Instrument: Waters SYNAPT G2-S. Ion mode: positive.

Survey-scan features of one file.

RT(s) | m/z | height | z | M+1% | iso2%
336 | 237.9364 | 5.1e2 | - | - | -
336 | 143.9592 | 3.9e2 | - | - | -
336 | 219.9294 | 2.6e2 | - | - | -
341 | 117.9601 | 1.4e3 | - | - | -
344 | 331.2088 | 1.6e3 | - | - | -
344 | 173.0788 | 9.1e2 | - | - | -
344 | 269.9075 | 5.5e2 | - | - | -
370 | 782.2808 | 3.3e3 | - | - | -
416 | 821.8053 | 2.4e3 | - | - | -
416 | 799.4805 | 2.3e3 | - | - | -
425 | 800.5051 | 1.7e3 | - | - | -
433 | 213.1464 | 3.1e3 | - | - | -
433 | 117.9598 | 2.7e3 | - | - | -
433 | 845.5296 | 2.2e3 | - | - | -
433 | 848.5928 | 2.0e3 | - | - | -
450 | 118.0868 | 2.0e3 | - | - | -
450 | 580.3551 | 1.8e3 | - | - | -
450 | 824.2446 | 1.6e3 | - | - | -
462 | 813.5119 | 2.7e3 | - | - | -
466 | 505.2970 | 2.0e3 | - | - | -
471 | 217.1048 | 1.3e3 | - | - | -
475 | 627.9083 | 3.1e3 | - | - | -
475 | 215.8896 | 1.9e3 | - | - | -
475 | 133.0639 | 1.3e3 | - | - | -
479 | 769.9723 | 2.7e3 | - | - | -
479 | 692.4400 | 2.5e3 | - | - | -
479 | 531.3422 | 2.2e3 | - | - | -
479 | 629.3763 | 2.0e3 | - | - | -
483 | 526.3178 | 2.5e3 | - | - | -
488 | 608.6948 | 2.0e3 | 3 | 137 | -
495 | 596.3749 | 3.3e3 | - | - | -
500 | 245.1548 | 2.5e3 | - | - | -
645 | 763.8857 | 3.3e3 | - | - | -
645 | 709.1115 | 3.1e3 | - | - | -
645 | 745.4619 | 2.8e3 | - | - | -
650 | 700.9461 | 3.1e3 | - | - | -
650 | 790.1057 | 2.7e3 | - | - | -
654 | 757.8876 | 3.3e3 | - | - | -
654 | 844.5389 | 3.3e3 | - | - | -
654 | 718.1251 | 3.1e3 | - | - | -
659 | 635.4005 | 2.9e3 | - | - | -
659 | 686.2724 | 2.8e3 | - | - | -
659 | 638.3975 | 2.6e3 | - | - | -
662 | 739.2836 | 3.2e3 | - | - | -
662 | 742.8025 | 3.2e3 | - | - | -
662 | 740.4615 | 3.1e3 | - | - | -
662 | 693.7715 | 2.8e3 | - | - | -
667 | 741.0665 | 3.3e3 | - | - | -
667 | 735.1322 | 2.7e3 | - | - | -
667 | 760.4997 | 2.6e3 | - | - | -
671 | 754.8825 | 2.7e3 | - | - | -
671 | 680.0903 | 2.5e3 | - | - | -
671 | 697.2738 | 2.2e3 | - | - | -
674 | 755.6780 | 2.4e3 | - | - | -
674 | 680.4382 | 2.4e3 | - | - | -
679 | 773.2866 | 3.1e3 | - | - | -
679 | 654.4195 | 3.1e3 | - | - | -
679 | 765.9973 | 2.8e3 | - | - | -
679 | 718.6286 | 2.4e3 | - | - | -
683 | 832.5324 | 3.3e3 | - | - | -
683 | 791.5136 | 3.0e3 | - | - | -
683 | 772.8954 | 3.0e3 | - | - | -
683 | 728.4521 | 2.7e3 | - | - | -
683 | 771.4777 | 2.7e3 | - | - | -
688 | 672.4231 | 3.3e3 | - | - | -
688 | 753.3055 | 3.2e3 | - | - | -
688 | 650.4102 | 3.0e3 | - | - | -
688 | 758.4729 | 2.8e3 | - | - | -
688 | 786.4971 | 2.7e3 | - | - | -
688 | 692.4260 | 2.7e3 | - | - | -
691 | 754.4917 | 3.2e3 | - | - | -
691 | 700.4525 | 3.2e3 | - | - | -
691 | 744.9799 | 3.0e3 | - | - | -
691 | 803.5226 | 2.7e3 | - | - | -
691 | 825.5344 | 2.3e3 | - | - | -
696 | 780.5125 | 3.1e3 | - | - | -
696 | 822.5311 | 2.8e3 | - | - | -
696 | 783.9057 | 2.7e3 | - | - | -
696 | 782.7198 | 2.6e3 | - | - | -
696 | 739.4562 | 2.4e3 | - | - | -
696 | 733.1204 | 2.4e3 | - | - | -
696 | 702.4321 | 2.2e3 | - | - | -
696 | 706.2728 | 2.0e3 | - | - | -
700 | 791.4968 | 3.2e3 | - | - | -
700 | 708.4418 | 3.2e3 | - | - | -
700 | 739.9693 | 2.6e3 | - | - | -
700 | 845.5335 | 2.3e3 | - | - | -
703 | 724.4755 | 3.2e3 | - | - | -
703 | 821.5204 | 2.6e3 | - | - | -
708 | 798.5066 | 3.3e3 | - | - | -
708 | 681.4453 | 2.9e3 | - | - | -
708 | 699.4527 | 2.7e3 | - | - | -
708 | 697.8669 | 1.7e3 | - | - | -
712 | 727.4698 | 3.1e3 | - | - | -
712 | 746.4889 | 2.3e3 | - | - | -
712 | 753.4602 | 2.0e3 | - | - | -
717 | 700.4361 | 2.2e3 | - | - | -
717 | 765.4794 | 2.1e3 | - | - | -
717 | 671.4319 | 1.9e3 | - | - | -
720 | 773.4924 | 3.0e3 | - | - | -
